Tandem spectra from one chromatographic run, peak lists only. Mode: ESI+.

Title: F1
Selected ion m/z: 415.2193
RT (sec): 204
mass       Height
124.0852   19
160.1291   15
165.0847   17
171.0816   15
177.1142   26
181.0860   16
183.1462   15
220.0512   16
233.0775   100
234.0738   21
243.0950   14
263.1166   16
267.2601   17
295.2317   18
328.1649   15
366.0990   15
406.2397   14
412.7846   15

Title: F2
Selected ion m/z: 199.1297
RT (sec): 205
mass       Height
95.0516    16
101.8695   23
107.0088   16
111.0457   15
135.0480   17
153.1262   17
156.1352   25
166.0720   19
167.0700   20
178.0518   18
178.7847   17
181.9778   17
182.1608   20
183.1031   15
183.1513   17
186.0794   17
196.0697   20
199.1299   100

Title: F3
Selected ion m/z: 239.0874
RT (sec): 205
mass       Height
83.0491    17
95.0496    14
95.0823    15
99.0423    19
108.0456   15
111.0416   15
111.0814   13
117.0703   13
133.0456   12
163.0709   15
164.0773   12
177.1046   13
197.1679   12
205.0354   13
205.1351   20
213.0858   12
226.0391   18
239.0869   100

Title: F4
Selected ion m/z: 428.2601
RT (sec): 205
mass       Height
87.0452    37
89.0429    27
89.0633    77
102.0664   59
111.0814   37
133.0840   100
133.1040   28
165.0923   26
167.0700   26
171.1232   27
175.1027   27
177.1130   85
233.1535   27
237.1498   25
242.0855   27
243.1569   29
261.1274   44
261.1515   29

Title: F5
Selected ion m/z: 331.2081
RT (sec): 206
mass       Height
95.0807    11
105.0341   11
125.0614   11
127.0747   11
149.0644   19
150.0546   11
157.1073   11
182.0743   12
205.0895   11
236.1041   13
239.1162   10
257.1116   12
271.1118   13
295.1443   10
306.2037   11
313.1601   12
329.1930   20
331.2113   100

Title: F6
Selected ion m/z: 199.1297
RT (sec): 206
mass       Height
96.0542    23
102.0843   19
122.1113   25
127.1128   24
137.1304   18
139.1068   18
144.0358   24
156.1395   18
156.9852   21
158.9615   23
165.1255   20
173.0738   19
179.0373   22
180.0735   22
187.0841   21
189.0879   21
189.1617   20
199.1295   100

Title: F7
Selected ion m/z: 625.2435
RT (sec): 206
mass       Height
110.8636   8
173.0947   9
181.0487   100
199.0575   14
209.0830   12
217.1113   7
239.0609   7
247.1325   10
265.1404   19
266.1465   10
297.1560   8
301.0999   7
323.1819   7
343.1072   15
344.1091   7
382.1704   7
419.1782   8
622.0272   9

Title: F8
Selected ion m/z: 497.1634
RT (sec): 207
mass       Height
151.0380   84
169.0489   62
185.0821   81
197.0954   52
250.1406   57
255.1074   52
267.1301   52
283.0901   100
295.0762   69
301.0874   88
303.0722   65
319.1456   64
326.1512   52
370.1379   52
494.2400   57
494.2895   68
495.2180   57
495.2528   74

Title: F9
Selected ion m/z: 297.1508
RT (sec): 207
mass       Height
93.0668    65
96.0776    77
141.0927   83
157.0599   63
161.0687   66
177.0427   67
183.0992   69
197.0424   64
201.0879   72
211.0710   88
211.1317   64
223.0811   66
238.0998   67
277.1523   97
278.1588   100
280.1977   81
281.1857   87
295.2043   64

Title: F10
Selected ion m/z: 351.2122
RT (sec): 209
mass       Height
97.0623    10
103.0749   11
111.0815   9
149.0993   13
158.0532   9
175.0594   9
181.1236   9
195.0802   12
197.1291   12
202.1030   10
209.0573   11
238.0694   10
272.1146   9
296.2814   13
332.2189   9
333.1932   10
335.1848   9
351.2100   100

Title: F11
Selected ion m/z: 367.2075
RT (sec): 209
mass       Height
94.0755    15
102.0683   17
121.0418   16
139.1140   15
141.0881   14
168.0789   14
180.1030   14
215.0930   17
251.1191   29
293.1276   14
294.1467   22
309.1599   17
349.1841   18
349.1963   16
358.7161   14
365.2001   18
365.2143   21
367.2039   100

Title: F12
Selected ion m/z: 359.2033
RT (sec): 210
mass       Height
86.0965    13
107.0896   12
109.0606   11
118.0792   12
149.1357   13
153.0895   11
163.0763   18
167.0676   11
175.0778   12
270.1245   13
271.0859   12
279.1945   12
315.2585   12
317.1503   27
323.1643   13
325.1936   14
343.1485   13
359.2034   100

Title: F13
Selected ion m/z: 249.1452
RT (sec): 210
mass       Height
102.0943   21
122.0454   24
125.0592   29
130.9991   18
132.9792   20
149.0846   20
154.9396   24
163.1060   24
171.1024   18
177.0797   18
183.0762   25
183.0951   27
209.0427   21
218.1326   20
220.0983   24
230.1582   24
233.1323   28
249.1431   100

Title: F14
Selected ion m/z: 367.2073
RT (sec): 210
mass       Height
88.0422    13
139.0717   11
158.0705   12
174.1241   13
186.0659   11
193.1441   11
209.1031   14
220.0983   11
224.0917   11
249.0508   11
265.1389   18
281.0835   11
304.1895   12
330.1158   13
349.1873   14
365.1454   23
365.1932   24
367.2092   100

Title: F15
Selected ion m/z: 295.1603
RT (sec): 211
mass       Height
109.1014   38
111.0835   39
122.0651   41
123.0444   38
127.0724   40
140.1027   37
161.0536   40
167.1458   54
188.0833   44
189.0414   38
202.0180   43
202.1084   44
212.0654   36
218.0475   47
231.1696   37
277.1519   100
278.1568   63
293.3492   35

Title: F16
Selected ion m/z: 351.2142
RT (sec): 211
mass       Height
101.0585   15
103.0749   25
133.0801   15
140.1427   13
191.1024   14
202.1084   14
235.0919   28
238.1612   14
257.1952   14
277.0966   19
292.0432   16
333.2087   28
334.2134   14
341.1039   13
347.8210   18
349.1517   16
349.2017   18
351.2091   100

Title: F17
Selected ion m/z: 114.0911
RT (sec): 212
mass       Height
113.0237   8
113.0491   4
113.9626   15
114.0906   100

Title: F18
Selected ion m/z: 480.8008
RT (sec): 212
mass       Height
129.0906   69
131.0858   66
133.0853   87
137.0570   70
139.0156   74
139.0554   64
172.0556   66
189.0881   74
221.1438   82
239.0827   100
265.0777   70
267.0864   68
284.1081   79
294.0786   67
353.2142   68
418.2432   86
454.2160   65
479.2537   92

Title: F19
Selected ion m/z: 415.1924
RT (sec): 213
mass       Height
125.0993   22
140.1145   19
142.1194   14
167.1086   14
181.0780   14
209.1536   16
222.1439   14
224.1811   14
239.1286   16
284.1079   14
353.2438   13
385.1895   14
388.1982   15
397.1598   14
397.2272   23
397.2747   13
413.2206   20
415.1940   100

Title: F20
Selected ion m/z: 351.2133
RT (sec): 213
mass       Height
86.0577    17
89.0579    21
95.0884    21
133.1063   19
148.0597   19
173.1001   17
191.1272   21
208.1040   19
209.1003   24
210.0874   17
243.1508   19
255.0980   19
262.1888   18
267.1594   22
315.1807   30
317.0999   19
318.7836   24
351.2125   100

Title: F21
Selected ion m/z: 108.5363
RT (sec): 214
mass       Height
96.0075    52
97.5171    57
97.7508    17
98.5114    100

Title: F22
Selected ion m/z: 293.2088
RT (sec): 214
mass       Height
102.0944   69
107.0891   70
122.0850   78
147.0648   69
150.1351   66
154.9966   72
155.0881   81
176.9978   74
183.0629   71
235.1155   67
236.0583   78
238.0692   85
239.1470   64
265.0988   100
272.1604   79
273.8980   66
274.1843   69
277.1316   67

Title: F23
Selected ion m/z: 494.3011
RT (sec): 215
mass       Height
86.0964    46
89.0605    68
102.0762   66
121.1509   45
124.0829   60
133.0852   100
150.0886   52
151.0410   51
171.1127   48
177.1126   49
241.0812   47
265.1643   47
348.0877   52
371.8530   51
455.2283   48
477.3073   46
491.2708   55
491.8834   52

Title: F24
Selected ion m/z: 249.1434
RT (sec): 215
mass       Height
139.0739   22
143.0783   18
160.0309   31
163.1085   19
167.0750   22
177.0637   28
183.0788   19
189.0549   18
190.8770   24
202.0488   21
214.0182   20
221.1020   30
221.1640   19
237.1007   27
239.1222   25
242.1194   22
247.1469   21
249.1433   100

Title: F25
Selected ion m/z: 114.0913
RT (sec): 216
mass       Height
113.0680   5
113.9639   9
114.0905   100
114.1153   15

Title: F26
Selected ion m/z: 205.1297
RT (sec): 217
mass       Height
97.0615    27
99.0463    66
105.0316   28
107.0746   36
124.9948   28
125.0415   34
141.0904   32
145.1737   40
146.1021   60
152.0483   27
165.0132   32
166.0567   30
178.1182   56
182.0798   34
184.1025   36
194.0735   31
195.0384   34
205.1285   100

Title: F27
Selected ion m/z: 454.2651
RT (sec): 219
mass       Height
78.0051    28
155.0684   28
173.0787   38
187.0979   29
191.1219   28
197.1626   28
230.0258   27
237.1093   27
239.0954   38
261.1291   38
277.0888   41
366.1070   29
395.2530   28
433.1102   27
437.2353   47
451.2634   31
452.2333   30
454.2687   100

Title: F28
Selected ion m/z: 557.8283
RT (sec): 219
mass       Height
88.9361    37
89.0611    53
102.0663   35
155.0981   32
164.0953   33
192.0888   39
221.1395   100
223.1615   33
244.1440   35
265.1642   38
295.1876   45
342.1943   36
408.1896   39
511.1643   37
549.3441   60
555.2894   51
555.3572   46
557.8282   45

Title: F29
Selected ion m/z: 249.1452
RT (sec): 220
mass       Height
107.0459   14
123.1151   12
129.0499   12
131.0220   13
141.0574   12
153.0403   13
173.0609   15
177.0746   14
183.0414   10
189.0963   10
203.1924   12
205.0983   11
209.1205   12
213.9953   14
228.1015   13
228.1633   17
233.1416   12
249.1428   100

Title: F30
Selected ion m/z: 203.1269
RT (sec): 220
mass       Height
95.0827    46
121.9401   52
138.1030   34
139.1070   43
141.0928   46
143.1046   44
143.9930   43
167.1113   40
169.1165   34
172.0738   52
174.0561   40
184.0891   37
185.1155   100
187.1379   72
187.1563   50
193.0973   38
196.1255   32
200.0565   41

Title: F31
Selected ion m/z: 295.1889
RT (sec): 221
mass       Height
99.0434    43
103.0769   45
107.0800   45
109.0025   43
110.1052   40
125.0526   42
143.0904   42
153.0870   100
175.1093   41
205.0954   42
211.0948   44
217.0772   40
247.1848   43
248.0826   45
251.1574   41
267.1173   42
278.1884   43
293.2235   48

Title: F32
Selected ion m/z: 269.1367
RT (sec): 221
mass       Height
95.0865    69
115.0701   70
125.0749   74
125.0904   78
129.0544   72
147.1180   75
159.1145   81
176.0418   73
176.1104   88
202.0916   91
209.1148   86
211.0615   83
225.1078   79
229.0659   74
236.1501   85
238.1486   78
247.0829   100
269.1387   75

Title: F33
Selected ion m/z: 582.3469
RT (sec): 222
mass       Height
89.0617    83
133.0840   100
143.1045   41
167.0720   81
175.1006   66
177.1126   94
197.1401   46
199.1239   46
219.1438   60
243.1555   44
254.1495   43
295.0370   45
304.1306   57
454.7241   43
540.9287   51
579.3103   42
579.8398   67
582.3505   42

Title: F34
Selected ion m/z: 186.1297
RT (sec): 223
mass       Height
83.0835    21
95.0884    23
101.0586   25
125.9835   24
141.0715   22
145.1025   24
162.8827   23
162.9893   16
163.1131   100
164.1140   15
164.1817   18
172.0242   22
177.1300   20
181.0565   19
181.1253   39
181.9450   20
184.0567   17
186.1312   45

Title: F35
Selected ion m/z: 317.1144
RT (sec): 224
mass       Height
98.9752    24
99.0464    17
108.0561   16
112.0200   17
133.0511   16
137.0933   15
159.0056   15
185.0384   26
185.0614   15
194.0449   17
201.0038   24
219.0136   22
231.0200   20
245.0735   15
259.1559   15
260.0912   16
309.0327   18
317.1146   100

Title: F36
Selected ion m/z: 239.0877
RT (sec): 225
mass       Height
121.0986   13
123.0467   13
125.0927   11
127.1420   14
137.1352   9
141.8281   12
159.0694   16
170.0718   10
175.1285   13
176.9794   9
193.0799   20
195.1052   11
197.0732   12
204.0548   13
208.0583   10
227.1225   13
228.1032   9
239.0913   100

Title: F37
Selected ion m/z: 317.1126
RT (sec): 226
mass       Height
81.0701    44
87.0415    45
102.0923   46
104.0661   48
149.0557   88
158.9934   47
204.0886   55
211.0727   46
227.1222   100
234.1089   53
246.0669   49
249.0413   52
259.0756   55
271.1674   54
272.2126   50
290.1540   45
299.1485   45
309.1954   45

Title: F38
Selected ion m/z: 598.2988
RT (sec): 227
mass       Height
124.9991   10
179.0621   9
184.0727   98
185.0763   12
249.1417   10
281.1467   10
311.9911   10
372.1430   9
389.1660   12
427.2589   10
483.2147   11
545.2878   9
566.0220   9
567.3354   9
581.2812   11
595.3456   11
596.3297   13
598.2982   100

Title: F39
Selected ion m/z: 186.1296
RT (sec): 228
mass       Height
77.0057    26
84.9603    20
100.0618   21
127.0964   19
127.1060   19
143.9952   20
144.0310   18
145.0979   28
146.1020   23
156.0624   19
163.1135   100
164.1160   20
167.1213   20
171.0633   32
172.1492   20
174.0742   25
181.1184   55
186.1322   32

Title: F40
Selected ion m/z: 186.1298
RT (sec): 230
mass       Height
89.0505    18
107.0480   16
121.0713   14
127.0917   39
128.9506   14
143.9927   18
145.1065   19
156.0851   14
159.1197   16
163.1145   100
163.1444   16
166.0748   18
169.0623   15
169.0811   28
174.0614   15
174.9832   17
180.0151   26
186.1297   85

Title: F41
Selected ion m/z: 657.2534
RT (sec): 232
mass       Height
131.0746   10
145.0663   9
181.0497   100
182.0509   14
191.0424   11
199.0559   10
201.0872   9
251.7473   10
301.0829   11
314.1235   9
340.1679   11
343.1027   40
344.1131   11
353.0877   10
388.1012   11
405.1846   10
406.1565   9
655.3727   15

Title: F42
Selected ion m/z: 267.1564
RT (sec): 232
mass       Height
83.0856    48
95.0494    38
125.0582   58
139.1072   51
165.0890   56
180.0606   44
181.0302   38
188.1465   45
192.0576   46
207.1392   47
213.1648   48
221.0495   40
231.1702   44
233.1602   50
247.1384   51
249.1428   46
265.1655   60
267.1568   100

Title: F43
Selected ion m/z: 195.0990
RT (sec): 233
mass       Height
89.0660    77
95.0848    71
99.0802    100
107.0461   51
109.0691   48
120.0598   76
123.9549   55
132.1053   52
133.0896   34
137.0982   53
149.0972   16
151.0698   28
152.0364   40
155.0118   73
175.9788   63
179.0671   64
184.8103   47

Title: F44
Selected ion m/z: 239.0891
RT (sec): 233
mass       Height
95.0848    17
121.0420   21
121.0989   20
132.0642   18
136.1131   17
148.0819   22
149.1263   20
155.1158   22
161.1020   20
192.1651   18
195.1028   16
198.0795   26
206.1134   18
210.0937   21
211.0890   21
220.0871   17
228.0917   22
239.0865   100

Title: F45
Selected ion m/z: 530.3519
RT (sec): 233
mass       Height
112.0539   26
135.0876   30
153.0947   33
158.0835   26
163.0773   25
172.1028   29
184.1030   30
185.0482   31
204.1830   26
213.1301   33
373.1627   25
377.1555   33
411.2766   27
417.1997   29
459.0978   27
528.2994   42
528.3612   27
530.3552   100

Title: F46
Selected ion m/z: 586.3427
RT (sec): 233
mass       Height
126.0441   38
150.0648   43
152.0708   36
155.0689   75
157.0928   37
173.0796   61
213.1271   38
249.0955   37
261.1344   46
271.0374   45
305.1654   37
349.6856   38
393.2090   37
420.1202   38
544.3152   37
583.3201   76
583.3896   44
586.3430   100

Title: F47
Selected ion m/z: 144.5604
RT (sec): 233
mass       Height
75.0251    38
84.9581    45
94.8911    15
104.0084   51
104.0482   27
121.0332   39
122.0168   100
125.9855   33
129.0682   26
142.0558   9

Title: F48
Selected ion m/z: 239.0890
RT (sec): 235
mass       Height
93.0814    17
113.0069   19
113.0639   21
116.9931   19
123.1218   21
127.0704   12
133.0849   15
163.0758   16
164.0623   13
178.1238   18
187.1062   14
191.0202   12
206.0939   18
207.0618   17
218.2387   22
223.0903   15
223.1349   16
239.0874   100

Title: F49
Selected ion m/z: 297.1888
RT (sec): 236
mass       Height
89.0580    100
95.0498    67
97.0623    55
101.0587   54
121.0440   58
125.9948   66
147.1084   77
163.0809   61
177.1117   56
192.1070   56
195.1026   54
209.1236   67
238.0895   56
239.2303   54
252.1383   70
276.1929   54
278.1952   60
279.1310   60

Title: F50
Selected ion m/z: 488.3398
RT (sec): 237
mass       Height
89.0636    26
95.0091    31
101.0667   27
103.0727   27
117.0877   27
127.0368   29
147.1012   41
180.0752   29
205.1240   28
241.1126   27
245.1141   29
277.1617   29
284.0814   28
307.1894   29
440.1832   29
468.1713   27
469.3377   32
488.3430   100

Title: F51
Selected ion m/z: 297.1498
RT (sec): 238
mass       Height
107.0460   41
142.0982   42
181.0594   43
187.0544   49
191.0669   51
194.0654   41
199.0728   68
220.0897   43
224.0801   48
228.0913   49
237.0919   84
238.0962   82
251.1418   47
261.1232   65
261.1510   44
266.0691   44
279.1431   78
297.1537   100

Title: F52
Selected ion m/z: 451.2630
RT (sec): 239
mass       Height
101.0607   27
213.1181   42
225.1049   33
237.0829   29
251.1670   31
290.1105   27
293.0671   32
329.0914   33
329.1382   32
335.1922   32
347.2582   27
371.2408   27
373.1353   29
431.2234   48
433.6689   28
435.1787   30
435.2751   36
449.2422   100

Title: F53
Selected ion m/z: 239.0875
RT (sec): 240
mass       Height
99.0841    28
129.0252   19
179.1122   26
181.0863   30
183.1170   21
193.0921   21
195.1305   23
202.0778   23
204.0729   31
207.0676   20
207.0991   27
209.0806   25
211.1062   21
219.0972   20
220.1047   32
221.1913   22
223.1766   23
239.0889   100

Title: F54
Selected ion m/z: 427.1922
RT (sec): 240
mass       Height
97.0604    23
132.0116   26
139.0697   22
143.1072   26
151.1186   22
188.1083   23
190.2025   28
196.0924   30
209.0747   55
223.1024   25
225.1090   63
311.1674   23
347.2474   22
376.0635   27
425.2112   48
425.2419   41
425.2507   51
427.1926   100

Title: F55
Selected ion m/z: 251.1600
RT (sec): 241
mass       Height
107.0811   19
121.0595   16
123.0844   18
147.1013   15
160.0943   14
166.0853   16
167.1125   15
170.0202   16
174.0747   20
179.0750   16
187.0492   17
189.1157   16
193.0838   15
203.0851   18
234.1599   14
235.1690   16
242.0800   18
251.1609   100

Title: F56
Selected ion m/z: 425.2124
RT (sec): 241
mass       Height
97.0605    24
109.0649   39
133.0934   25
155.0687   23
155.1037   32
175.1096   28
209.0754   50
222.1178   27
226.0965   28
250.1004   26
315.7075   29
317.0334   24
363.2148   27
378.2410   23
414.0912   24
423.1960   38
423.2510   37
425.2104   100

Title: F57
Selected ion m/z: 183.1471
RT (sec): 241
mass       Height
85.0668    23
90.1061    36
97.9713    23
101.9540   29
103.0569   29
110.0366   35
114.9595   25
120.0380   34
132.9704   29
137.0517   33
141.9622   28
143.9957   26
149.0704   32
156.1402   77
159.9685   32
165.0851   29
172.0767   23
183.1510   100

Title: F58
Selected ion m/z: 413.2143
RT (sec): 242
mass       Height
125.1040   10
127.1086   10
167.1090   10
180.0873   10
183.1036   10
190.1176   13
210.1167   13
211.0881   10
243.0459   10
247.0946   11
257.0676   10
261.1024   10
261.1474   10
263.0204   10
314.1974   10
357.2423   11
374.1962   11
413.2145   100

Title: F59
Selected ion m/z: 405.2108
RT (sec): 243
mass       Height
105.0678   23
107.0810   24
123.0750   25
125.0546   40
125.0954   39
181.1265   23
199.0995   31
217.1123   23
227.1274   87
228.0195   23
243.1154   45
245.1355   43
270.2523   23
275.1220   23
375.2237   27
385.2063   33
387.2049   100
388.2048   39

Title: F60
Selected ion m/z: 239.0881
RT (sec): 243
mass       Height
89.0600    5
111.0439   12
153.0823   10
163.0734   14
168.0508   12
173.0115   12
191.0149   12
204.1403   14
207.1535   12
208.0786   13
209.1065   10
210.1138   8
211.0773   12
217.0629   14
218.1038   15
222.1177   13
223.1826   13
239.0857   100

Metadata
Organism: Homo sapiens
Acquired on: maXis
This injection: method: C18 reverse phase, ESI positive, maXis Impact HD; material: skin swab, middle finger; extract: ethanol-water (1:1); clinical group: healthy
Project: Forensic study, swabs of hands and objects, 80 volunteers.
